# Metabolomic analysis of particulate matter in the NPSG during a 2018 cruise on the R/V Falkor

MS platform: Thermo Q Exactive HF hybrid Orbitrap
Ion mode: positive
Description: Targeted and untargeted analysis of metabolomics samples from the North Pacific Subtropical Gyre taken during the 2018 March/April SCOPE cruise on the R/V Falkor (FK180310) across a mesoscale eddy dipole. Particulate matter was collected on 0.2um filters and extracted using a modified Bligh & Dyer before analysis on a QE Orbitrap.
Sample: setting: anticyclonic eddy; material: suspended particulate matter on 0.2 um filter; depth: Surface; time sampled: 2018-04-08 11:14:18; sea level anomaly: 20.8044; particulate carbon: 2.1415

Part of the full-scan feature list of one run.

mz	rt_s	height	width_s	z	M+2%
297.050	895	3.5e4	4	-	-
107.050	895	3.4e4	23	-	-
331.175	895	2.9e4	13	-	-
199.181	896	3.2e4	21	-	-
95.050	897	8.3e4	13	-	-
114.055	897	2.9e4	13	-	-
249.185	898	3.5e4	20	-	-
88.040	898	2.8e4	12	-	-
166.098	901	4.6e4	284	-	-
228.131	901	4.2e4	109	-	-
156.983	901	3.3e4	31	-	-
450.270	901	3.1e4	19	-	-
120.033	901	2.9e4	12	-	-
256.264	902	4.7e4	207	-	-
299.981	902	3.2e4	14	-	-
376.197	902	3.2e4	7	-	-
357.191	902	3.2e4	6	-	-
104.082	903	6.2e4	207	-	-
126.103	904	1.2e5	5	-	-
313.144	904	5.0e4	266	-	-
336.326	904	4.1e4	30	-	-
188.092	904	3.2e4	7	-	-
221.117	904	3.1e4	32	-	-
179.997	905	2.9e4	6	-	-
175.112	906	3.7e4	48	-	-
340.961	906	3.1e4	19	-	-
102.128	906	2.8e4	6	-	-
152.082	907	4.2e4	29	-	-
187.144	907	3.8e4	47	-	-
264.181	907	3.8e4	38	-	-
222.149	907	3.4e4	48	-	-
161.133	907	3.3e4	11	-	-
237.112	907	3.0e4	9	-	-
142.086	908	3.0e4	11	-	-
137.133	908	3.0e4	10	-	-
275.149	909	3.0e4	9	-	-
271.191	909	2.8e4	12	-	-
216.123	910	4.0e4	18	-	-
108.081	910	3.7e4	76	-	-
284.295	910	3.5e4	9	-	-
125.045	910	1.6e5	430	-	-
95.049	910	7.8e4	6	-	-
168.596	910	3.7e4	23	-	-
83.038	910	3.5e4	23	-	-
360.238	910	3.2e4	6	-	-
93.022	910	2.9e4	11	-	-
350.181	912	4.6e4	127	-	-
236.149	912	3.6e4	23	-	-
138.100	912	3.3e4	29	-	-
228.232	912	3.3e4	19	-	-
128.107	912	3.0e4	17	-	-
94.546	912	1.9e5	14	-	-
165.064	912	5.3e4	15	-	-
228.160	912	3.0e4	18	-	-
335.189	913	3.6e4	39	-	-
325.202	913	3.4e4	27	-	-
356.280	913	3.1e4	15	-	-
157.123	913	2.9e4	10	-	-
314.002	914	7.3e4	316	-	-
228.123	914	4.4e4	144	-	-
259.118	914	3.5e4	52	-	-
161.063	914	3.5e4	6	-	-
337.205	914	3.3e4	44	-	-
140.107	914	3.1e4	7	-	-
130.098	914	2.9e4	9	-	-
279.159	914	2.8e4	13	-	-
98.097	915	4.0e4	7	-	-
144.052	915	3.5e4	12	-	-
126.041	916	1.4e5	428	-	-
122.105	916	3.0e4	9	-	-
84.045	916	2.9e4	9	-	-
366.213	918	3.9e4	8	-	-
90.526	922	3.5e4	15	-	-
237.112	922	3.1e4	8	-	-
95.050	923	8.0e4	10	-	-
331.175	923	3.0e4	11	-	-
289.165	923	3.0e4	17	-	-
94.546	924	2.0e5	30	-	-
176.026	924	3.6e4	6	-	-
207.138	924	3.4e4	65	-	-
390.212	924	3.0e4	22	-	-
83.536	924	4.7e4	16	-	-
227.212	924	3.4e4	28	-	-
278.212	924	2.8e4	7	-	-
95.546	927	4.0e4	8	-	-
165.064	929	7.1e4	26	-	-
143.067	929	3.9e4	81	-	-
161.063	929	3.8e4	19	-	-
71.050	929	3.0e4	23	-	-
126.103	930	1.9e5	5	-	-
103.087	930	1.6e5	4	-	-
130.098	930	1.4e5	5	-	-
85.077	930	1.2e5	5	-	-
140.082	930	1.1e5	4	-	-
152.082	930	5.8e4	12	-	-
117.103	930	5.4e4	20	-	-
143.055	930	5.2e4	409	-	-
325.202	930	4.7e4	56	-	-
310.311	930	4.3e4	99	-	-
360.238	930	4.0e4	14	-	-
